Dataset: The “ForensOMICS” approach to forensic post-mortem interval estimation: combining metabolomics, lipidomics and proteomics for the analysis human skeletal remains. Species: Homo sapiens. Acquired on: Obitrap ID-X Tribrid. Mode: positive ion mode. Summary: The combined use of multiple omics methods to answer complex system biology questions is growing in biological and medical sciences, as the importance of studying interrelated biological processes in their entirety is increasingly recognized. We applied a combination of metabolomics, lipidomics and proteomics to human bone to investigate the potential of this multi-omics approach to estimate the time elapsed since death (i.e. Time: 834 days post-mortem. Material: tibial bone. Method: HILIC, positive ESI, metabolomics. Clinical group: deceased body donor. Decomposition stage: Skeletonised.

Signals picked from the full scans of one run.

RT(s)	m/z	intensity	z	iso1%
107	628.4616	2.7e5	-	-
107	672.4878	2.6e5	-	-
107	321.2414	2.4e5	-	-
107	768.5366	2.4e5	2	115
107	283.2622	2.4e5	-	-
107	407.3360	2.1e5	-	-
107	349.2942	1.7e5	-	-
107	812.5631	1.5e5	2	100
107	322.1852	1.4e5	-	-
107	563.4020	1.4e5	-	-
107	533.7164	1.4e5	-	-
107	366.3209	1.2e5	-	-
107	335.2781	1.2e5	-	-
107	370.3312	1.0e5	-	-
107	251.1845	9.2e4	-	-
107	133.0855	8.2e4	-	-
108	813.5686	4.0e5	-	-
108	661.4845	3.0e5	-	-
108	754.5214	2.7e5	2	72
108	716.5135	2.6e5	-	-
108	173.1530	2.3e5	-	-
108	529.3304	2.0e5	-	-
108	642.5129	1.6e5	-	-
108	303.2310	9.3e4	-	-
108	593.0874	9.1e4	-	-
108	265.2516	8.3e4	-	-
108	345.1537	1.4e5	-	-
109	532.3836	3.7e5	-	-
109	716.5497	3.6e5	1	41
109	480.2948	3.4e5	-	-
109	297.2414	2.6e5	-	-
109	100.5227	2.4e5	-	-
109	747.0251	2.2e5	-	-
109	578.0767	2.1e5	-	-
109	100.5207	2.1e5	-	-
109	293.1949	4.0e5	-	-
109	217.1613	2.9e5	-	-
109	576.4093	2.4e5	-	-
109	850.5198	2.3e5	-	-
109	105.4146	1.6e5	-	-
109	857.5960	1.5e5	-	-
109	291.2157	1.0e5	-	-
109	548.3895	9.7e4	-	-
110	519.3893	4.0e5	-	-
110	563.4315	1.9e5	-	-
110	639.8975	4.1e5	-	-
110	760.5758	3.0e5	-	-
110	541.4160	2.5e5	-	-
110	620.4348	2.4e5	-	-
110	497.8782	1.7e5	2	91
110	475.8653	1.6e5	-	-
111	541.4020	2.4e5	-	-
111	810.5541	3.7e5	-	-
111	848.6276	2.8e5	-	-
111	804.6020	2.7e5	-	-
111	673.4920	2.2e5	-	-
111	684.4292	1.9e5	-	-
111	229.1985	1.7e5	-	-
111	115.1963	1.4e5	-	-
111	102.2981	1.3e5	-	-
111	115.1984	1.3e5	-	-
111	102.2997	1.0e5	-	-
111	142.8559	9.7e4	-	-
111	110.4160	8.3e4	-	-
112	499.3703	4.1e5	2	56
112	776.5708	3.2e5	-	-
112	854.5818	3.1e5	-	-
112	585.4419	2.9e5	-	-
112	124.9798	1.6e5	-	-
112	142.8586	1.3e5	-	-
112	107.1919	1.1e5	-	-
113	683.4224	3.5e5	-	-
114	522.3288	4.0e5	-	-
114	171.1486	3.8e5	-	-
114	563.4150	3.4e5	-	-
114	146.9799	3.0e5	-	-
114	559.4180	3.2e5	-	-
114	295.2257	2.5e5	-	-
114	214.1792	2.0e5	-	-
116	629.4551	3.9e5	-	-
116	548.8985	3.4e5	-	-
116	207.1584	2.4e5	-	-
116	500.3781	1.8e5	-	-
116	507.3669	1.8e5	-	-
116	424.3626	1.7e5	-	-
116	438.3770	1.6e5	-	-
116	661.9110	3.0e5	-	-
116	159.3690	1.3e5	-	-
117	521.3830	3.2e5	-	-
117	309.2261	3.1e5	-	-
117	592.9257	2.3e5	-	-
117	464.2840	1.5e5	-	-
117	170.3720	1.2e5	-	-
117	564.3582	1.2e5	-	-
117	727.9495	1.0e5	-	-
118	717.5160	3.7e5	2	55
118	921.5586	3.5e5	-	-
118	672.9792	3.4e5	1	43
118	924.1381	2.3e5	-	-
118	638.6058	1.7e5	-	-
